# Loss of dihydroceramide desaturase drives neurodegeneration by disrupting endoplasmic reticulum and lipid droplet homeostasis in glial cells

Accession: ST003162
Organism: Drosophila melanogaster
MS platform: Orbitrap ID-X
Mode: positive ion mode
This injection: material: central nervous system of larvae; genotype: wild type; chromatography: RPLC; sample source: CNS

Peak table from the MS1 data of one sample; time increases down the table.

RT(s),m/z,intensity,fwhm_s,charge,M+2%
288,468.390,9.1e4,30,-,-
291,464.341,2.7e5,5,1,4
291,478.356,1.6e5,5,1,-
291,422.294,1.4e5,5,1,-
291,452.395,7.5e4,31,1,-
292,450.325,5.7e4,5,-,-
294,644.398,2.4e5,7,1,9
295,602.351,3.1e5,6,1,-
295,574.320,1.0e5,6,1,-
295,658.414,7.6e4,7,1,13
295,557.293,6.4e4,6,1,-
295,424.363,6.2e4,32,1,-
296,630.382,8.1e4,6,1,-
301,472.363,3.2e5,1,-,-
301,405.847,2.3e5,2,-,-
301,516.390,2.3e5,2,-,-
301,428.337,2.1e5,1,-,-
301,415.212,1.8e5,2,1,-
301,560.416,1.7e5,2,1,-
301,400.306,1.6e5,2,1,-
301,603.793,1.3e5,2,-,-
301,604.442,1.2e5,2,-,-
301,225.207,1.1e5,2,-,-
301,465.904,1.0e5,3,-,-
301,757.775,9.5e4,2,-,-
301,502.316,9.3e4,2,1,-
301,810.686,9.2e4,2,-,-
301,408.368,9.1e4,29,1,-
301,648.468,7.2e4,1,-,-
301,239.149,6.6e4,4,-,-
301,360.363,6.5e4,12,1,-
301,316.212,6.1e4,6,-,-
301,572.437,6.0e4,14,1,-
301,383.279,5.5e4,2,-,-
301,579.815,5.4e4,2,-,-
301,702.536,5.0e4,25,1,-
301,446.873,5.0e4,2,-,-
301,694.780,4.9e4,2,-,-
301,692.495,4.9e4,2,-,-
301,422.873,4.7e4,2,-,-
301,202.180,4.4e4,2,-,-
301,423.857,4.2e4,2,-,-
301,426.358,4.2e4,2,-,-
301,432.280,4.2e4,9,-,-
301,484.384,4.1e4,15,-,-
301,427.829,5.4e4,8,-,-
305,570.458,2.1e5,15,1,6
305,614.484,1.3e5,15,1,-
305,332.331,1.1e5,16,1,-
305,786.775,9.5e4,37,-,-
305,658.510,9.5e4,8,1,-
305,947.867,8.9e4,25,-,-
305,304.300,8.8e4,16,1,-
305,468.390,7.3e4,12,1,-
305,969.849,6.9e4,25,-,-
305,527.435,6.0e4,17,-,-
305,530.348,5.9e4,14,-,-
305,984.721,5.3e4,29,-,-
305,1145.812,4.2e4,5,-,-
306,544.385,4.4e4,5,1,-
308,475.297,1.9e5,6,1,-
308,518.340,4.7e4,6,1,-
308,520.355,1.7e5,6,1,-
308,492.324,1.2e5,4,1,-
308,562.402,1.1e5,6,1,7
308,576.418,6.0e4,5,-,-
311,554.463,5.0e4,23,1,-
311,526.431,2.0e5,20,-,-
312,483.409,5.4e4,14,1,-
313,413.382,1.0e5,5,-,-
313,510.437,9.6e4,24,1,-
313,482.405,2.2e5,24,-,-
313,210.134,8.4e4,4,-,-
313,225.207,6.9e4,3,-,-
314,255.945,3.1e5,9,-,-
314,390.882,2.2e5,28,-,-
314,581.811,1.8e5,12,-,-
314,412.864,1.8e5,228,-,-
314,588.828,1.7e5,92,-,-
314,271.917,7.5e4,2,-,-
314,273.955,6.6e4,9,-,-
314,431.909,5.0e4,28,-,-
314,757.775,4.8e4,16,-,-
327,597.333,5.4e4,7,1,-
328,620.437,7.8e4,11,-,-
329,532.385,9.8e4,11,-,-
329,576.411,8.9e4,11,-,-
329,488.358,7.0e4,11,1,-
329,444.332,4.9e4,11,-,-
329,664.463,4.6e4,11,-,-
329,472.363,4.1e4,11,-,-
329,466.410,1.8e5,27,-,-
329,423.388,5.1e4,22,-,-
330,438.379,1.8e5,22,1,-
330,394.353,7.7e4,20,1,-
330,460.270,7.7e4,11,1,-
330,421.353,5.5e4,5,1,-
330,718.489,4.9e4,4,1,-
332,452.395,4.3e4,11,-,-
333,422.384,2.2e5,22,-,-
